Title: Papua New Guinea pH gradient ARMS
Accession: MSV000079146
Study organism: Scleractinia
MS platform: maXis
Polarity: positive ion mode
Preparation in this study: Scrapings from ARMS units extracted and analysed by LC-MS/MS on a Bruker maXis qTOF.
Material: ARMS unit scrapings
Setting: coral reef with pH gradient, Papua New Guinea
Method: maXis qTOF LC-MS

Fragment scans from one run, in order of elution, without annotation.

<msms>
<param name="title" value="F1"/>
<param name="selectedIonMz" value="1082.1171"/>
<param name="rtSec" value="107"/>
<MZ>117.0542 128.0632 144.0795 144.1127 145.0676 145.0849 155.0643 157.0856 160.0704 161.1073 161.1373 162.1190 923.0136 1022.8744</MZ>
<y>0.060 0.083 1.000 0.074 0.085 0.071 0.096 0.085 0.099 0.779 0.107 0.198 0.201 0.062</y>
</msms>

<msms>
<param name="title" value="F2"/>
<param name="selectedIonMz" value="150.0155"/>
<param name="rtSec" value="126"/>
<MZ>90.9770 91.0681 98.9738 104.0079 110.0106 122.1007 125.0274 131.9639 132.0051 134.0973 134.9342 135.1046</MZ>
<y>0.107 0.143 0.094 0.094 0.117 0.117 0.046 0.117 0.078 0.133 0.076 1.000</y>
</msms>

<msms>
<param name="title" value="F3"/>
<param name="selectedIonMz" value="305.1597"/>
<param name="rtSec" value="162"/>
<MZ>107.0467 111.0588 112.0910 116.0701 119.0497 120.0880 135.0336 136.0734 146.0595 160.0783 177.1001 185.1036 282.1513 305.1558</MZ>
<y>0.206 0.221 0.192 0.301 0.275 0.232 0.218 0.229 0.501 0.195 0.295 0.232 0.198 1.000</y>
</msms>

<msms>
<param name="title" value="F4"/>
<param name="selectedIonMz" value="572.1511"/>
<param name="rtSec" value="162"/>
<MZ>136.0624 152.0572 154.0276 216.0872 217.0829 246.1401 257.1990 281.1794 315.0886 395.9023 430.0163 467.0482 479.1118 537.9503</MZ>
<y>0.164 1.000 0.164 0.153 0.162 0.170 0.156 0.159 0.153 0.164 0.148 0.178 0.156 0.170</y>
</msms>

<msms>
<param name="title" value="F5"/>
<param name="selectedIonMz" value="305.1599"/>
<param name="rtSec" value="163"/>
<MZ>100.9916 102.0564 112.0046 112.0870 136.0703 136.9309 146.0626 156.9583 170.0667 185.0953 209.1358 212.0992 245.1357 263.2730</MZ>
<y>0.900 0.492 0.515 0.508 0.800 1.000 0.762 0.523 0.500 0.492 0.500 0.777 0.508 0.592</y>
</msms>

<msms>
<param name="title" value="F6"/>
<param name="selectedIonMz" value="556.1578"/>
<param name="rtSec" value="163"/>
<MZ>94.1109 100.0498 111.0734 116.0679 136.0635 152.0555 184.0759 325.0970 327.0951 355.2243 376.9299 422.0840 425.0699 487.2395</MZ>
<y>0.199 0.229 0.195 0.189 1.000 0.205 0.195 0.226 0.189 0.205 0.202 0.205 0.236 0.199</y>
</msms>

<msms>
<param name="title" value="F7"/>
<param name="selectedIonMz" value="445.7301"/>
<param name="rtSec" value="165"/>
<MZ>129.1042 130.1027 136.0607 147.0742 152.0565 187.1443 215.1393 223.1020 227.1095 227.1304 273.1074 284.1674 296.1848 395.1980</MZ>
<y>0.192 0.194 0.364 0.156 0.362 1.000 0.182 0.166 0.156 0.158 0.253 0.161 0.158 0.175</y>
</msms>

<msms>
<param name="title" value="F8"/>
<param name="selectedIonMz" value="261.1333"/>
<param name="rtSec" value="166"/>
<MZ>110.0732 111.0547 120.0816 122.0963 132.9810 152.0777 181.9143 182.8846 183.0730 187.0419 212.9407 221.0996 228.8695 261.1312</MZ>
<y>0.134 0.217 0.336 0.129 0.168 0.134 0.151 0.139 0.136 0.144 0.139 0.156 0.151 1.000</y>
</msms>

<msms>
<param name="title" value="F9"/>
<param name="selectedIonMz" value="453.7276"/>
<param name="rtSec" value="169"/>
<MZ>101.0720 102.0786 120.0641 129.1011 142.1200 175.1207 187.1443 188.1471 215.1401 305.1837 357.0236 398.2065 408.1163 434.2242</MZ>
<y>0.305 0.127 0.127 0.309 0.190 0.146 1.000 0.315 0.198 0.213 0.129 0.138 0.146 0.156</y>
</msms>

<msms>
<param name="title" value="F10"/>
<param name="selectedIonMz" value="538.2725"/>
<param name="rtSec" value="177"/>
<MZ>167.1211 201.1040 213.1239 229.1000 231.0969 273.1057 310.1766 311.1775 326.1556 327.1602 407.2285 442.4822 472.4922 490.1746</MZ>
<y>0.220 0.337 0.804 0.639 0.223 0.265 1.000 0.282 0.299 0.237 0.509 0.237 0.220 0.254</y>
</msms>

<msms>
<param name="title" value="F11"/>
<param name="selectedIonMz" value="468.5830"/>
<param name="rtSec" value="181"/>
<MZ>161.1274 187.1436 199.1044 214.1187 258.1404 266.1585 305.6927 314.6900 341.8979 397.1989 398.9023 400.2111 432.2566 449.2229</MZ>
<y>0.185 1.000 0.276 0.196 0.198 0.182 0.354 0.177 0.177 0.212 0.180 0.177 0.180 0.174</y>
</msms>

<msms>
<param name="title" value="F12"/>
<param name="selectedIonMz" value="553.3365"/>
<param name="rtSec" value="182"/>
<MZ>102.0546 129.1029 142.1059 221.0643 226.1573 254.0747 286.9591 331.1213 364.1703 427.8736 458.9257 462.2529 500.1924 530.2335</MZ>
<y>0.244 1.000 0.236 0.168 0.244 0.184 0.171 0.179 0.171 0.176 0.189 0.171 0.187 0.197</y>
</msms>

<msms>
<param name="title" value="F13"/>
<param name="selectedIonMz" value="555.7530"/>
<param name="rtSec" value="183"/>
<MZ>106.0475 129.1037 356.1542 390.0796 397.2145 438.1852 447.1708 473.7130 482.2189 496.2277 496.7219 546.7567 553.3279 555.7533</MZ>
<y>0.187 0.365 0.280 0.189 0.189 0.189 0.227 0.216 0.204 0.312 0.300 0.189 0.216 1.000</y>
</msms>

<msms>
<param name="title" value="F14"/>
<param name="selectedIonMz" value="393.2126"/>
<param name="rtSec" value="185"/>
<MZ>112.0826 169.0977 177.9713 180.0856 185.0765 187.1508 231.1272 247.1311 254.9413 258.9512 270.0959 310.1380 331.1283 393.2099</MZ>
<y>0.065 0.068 0.063 0.068 0.069 0.064 0.063 0.064 0.065 0.079 0.075 0.065 0.075 1.000</y>
</msms>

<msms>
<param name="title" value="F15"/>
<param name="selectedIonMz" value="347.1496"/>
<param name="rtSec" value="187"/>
<MZ>102.0566 113.1070 141.1042 168.0307 172.0793 209.1018 230.0968 241.7764 261.0663 281.0097 283.1221 298.0616 302.1194 306.1453</MZ>
<y>0.988 0.729 0.802 0.778 0.852 0.815 0.876 0.914 1.000 0.741 0.729 0.827 0.827 0.766</y>
</msms>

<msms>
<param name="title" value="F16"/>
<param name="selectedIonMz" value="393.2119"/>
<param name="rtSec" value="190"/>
<MZ>129.0810 132.0989 172.1548 178.0935 184.9493 207.8573 213.1354 216.9233 217.1461 246.1621 260.0829 301.0476 344.9292 373.1418</MZ>
<y>1.000 0.645 0.656 0.613 0.742 0.645 0.882 0.678 0.796 0.710 0.613 0.721 0.635 0.645</y>
</msms>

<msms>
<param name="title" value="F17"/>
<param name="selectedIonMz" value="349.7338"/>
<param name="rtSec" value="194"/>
<MZ>136.0625 158.0976 183.1486 211.1468 212.1517 247.9547 250.1689 253.1633 281.1430 290.9611 298.0958 325.1908 341.2625 343.1944</MZ>
<y>0.258 0.226 1.000 0.230 0.297 0.223 0.238 0.254 0.234 0.230 0.277 0.230 0.230 0.262</y>
</msms>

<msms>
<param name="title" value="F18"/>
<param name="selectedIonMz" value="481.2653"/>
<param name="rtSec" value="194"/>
<MZ>129.1019 136.0767 173.0910 215.1420 218.0710 227.1237 270.1735 328.3963 346.1613 357.1479 373.1190 379.3338 452.0872 481.2654</MZ>
<y>0.097 0.102 0.097 0.215 0.105 0.100 0.094 0.123 0.124 0.099 0.124 0.102 0.094 1.000</y>
</msms>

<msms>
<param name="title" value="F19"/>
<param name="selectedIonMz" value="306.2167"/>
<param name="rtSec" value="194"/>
<MZ>156.1170 158.0894 173.0622 175.1189 183.1488 184.1545 188.9384 199.1746 200.1855 212.1401 226.0303 271.1784 288.1983 300.0920</MZ>
<y>0.257 0.217 0.243 1.000 0.456 0.326 0.199 0.221 0.210 0.199 0.210 0.666 0.217 0.203</y>
</msms>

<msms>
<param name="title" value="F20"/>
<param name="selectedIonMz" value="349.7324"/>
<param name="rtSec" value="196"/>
<MZ>110.0711 115.0454 116.0358 131.1194 156.1119 168.0305 229.9486 241.1328 245.1172 251.0730 283.0012 293.0864 320.9053 347.1578</MZ>
<y>1.000 0.529 0.654 0.500 0.712 0.644 0.500 0.558 0.538 0.500 0.519 0.625 0.548 0.712</y>
</msms>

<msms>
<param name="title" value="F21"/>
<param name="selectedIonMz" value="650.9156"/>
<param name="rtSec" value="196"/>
<MZ>120.0824 129.1014 214.1476 230.1237 328.1556 355.2397 407.2364 455.1769 521.6253 543.2923 569.2515 595.3008 627.2862 640.3118</MZ>
<y>0.219 1.000 0.195 0.188 0.195 0.188 0.192 0.252 0.192 0.237 0.231 0.198 0.264 0.246</y>
</msms>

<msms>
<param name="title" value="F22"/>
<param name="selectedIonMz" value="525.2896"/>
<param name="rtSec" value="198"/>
<MZ>117.0674 136.0674 173.1252 184.1007 213.0864 277.0837 328.6636 344.8965 370.1346 384.3704 386.6563 522.1992 523.2594 525.2875</MZ>
<y>0.147 0.170 0.253 0.167 0.160 0.162 0.157 0.147 0.154 0.157 0.172 0.152 0.160 1.000</y>
</msms>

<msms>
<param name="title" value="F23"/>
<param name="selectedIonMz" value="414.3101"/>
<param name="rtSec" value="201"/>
<MZ>103.0564 119.0525 129.1015 143.1179 145.9754 171.1169 184.1440 199.1808 200.1841 264.0978 318.1264 330.2350 355.3941 370.1040</MZ>
<y>0.158 0.203 0.163 0.208 0.163 0.404 0.182 1.000 0.195 0.160 0.190 0.174 0.187 0.201</y>
</msms>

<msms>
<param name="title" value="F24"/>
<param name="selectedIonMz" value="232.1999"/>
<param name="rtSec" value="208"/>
<MZ>97.0783 106.0741 110.0898 141.0354 143.9503 145.0603 202.1781 209.1970 217.1812 222.1823 223.1916 224.1639 224.2035 232.1996</MZ>
<y>0.174 0.182 0.190 0.169 0.166 0.177 0.196 0.182 0.174 0.338 0.276 0.177 0.327 1.000</y>
</msms>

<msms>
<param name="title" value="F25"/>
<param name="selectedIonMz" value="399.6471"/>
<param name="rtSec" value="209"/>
<MZ>130.0496 158.0416 264.1140 302.9361 304.1336 313.1103 320.1012 321.1293 322.1176 334.0974 343.1038 354.2347 391.1462 396.1021</MZ>
<y>0.523 0.436 0.332 0.341 0.332 0.459 0.436 1.000 0.346 0.755 0.777 0.336 0.796 0.668</y>
</msms>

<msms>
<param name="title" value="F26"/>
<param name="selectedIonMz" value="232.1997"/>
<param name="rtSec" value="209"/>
<MZ>96.0809 154.1439 194.1911 196.1698 208.1900 209.1961 210.1866 212.0937 214.1933 217.1937 222.1846 223.1954 224.2033 232.1968</MZ>
<y>0.135 0.152 0.177 0.156 0.346 1.000 0.234 0.144 0.239 0.445 0.206 0.626 0.138 0.604</y>
</msms>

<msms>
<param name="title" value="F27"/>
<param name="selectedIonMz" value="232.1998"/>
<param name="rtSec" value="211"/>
<MZ>115.9717 126.0892 130.9169 144.0007 147.9319 167.0236 194.1918 208.2115 209.1954 210.1810 217.1932 222.2239 223.1947 232.1990</MZ>
<y>0.136 0.134 0.136 0.138 0.132 0.132 0.140 0.237 0.348 0.187 0.436 0.151 0.409 1.000</y>
</msms>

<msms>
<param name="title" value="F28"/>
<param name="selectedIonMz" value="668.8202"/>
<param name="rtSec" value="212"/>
<MZ>120.0839 203.1104 221.1354 267.1322 368.1799 417.2009 485.7207 500.2237 526.7552 536.2310 577.2756 577.7629 578.2949 654.3206</MZ>
<y>0.177 0.177 0.163 1.000 0.287 0.180 0.182 0.185 0.329 0.202 0.315 0.191 0.207 0.215</y>
</msms>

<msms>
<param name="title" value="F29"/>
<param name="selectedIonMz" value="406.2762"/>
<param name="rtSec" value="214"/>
<MZ>112.0869 136.0649 183.1476 199.1793 205.0979 257.1100 258.8970 293.1894 293.6992 313.1808 315.0678 358.2103 375.2323 384.2842</MZ>
<y>0.180 0.156 0.247 0.304 0.180 0.151 0.156 1.000 0.301 0.153 0.172 0.231 0.648 0.151</y>
</msms>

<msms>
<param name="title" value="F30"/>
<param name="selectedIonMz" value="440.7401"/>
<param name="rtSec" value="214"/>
<MZ>116.0704 130.0552 159.0909 187.0920 202.0992 276.9708 315.1844 324.6886 327.8304 345.1254 370.1495 379.0122 425.2676 439.2259</MZ>
<y>1.000 0.203 0.406 0.291 0.215 0.173 0.179 0.209 0.188 0.206 0.194 0.218 0.179 0.291</y>
</msms>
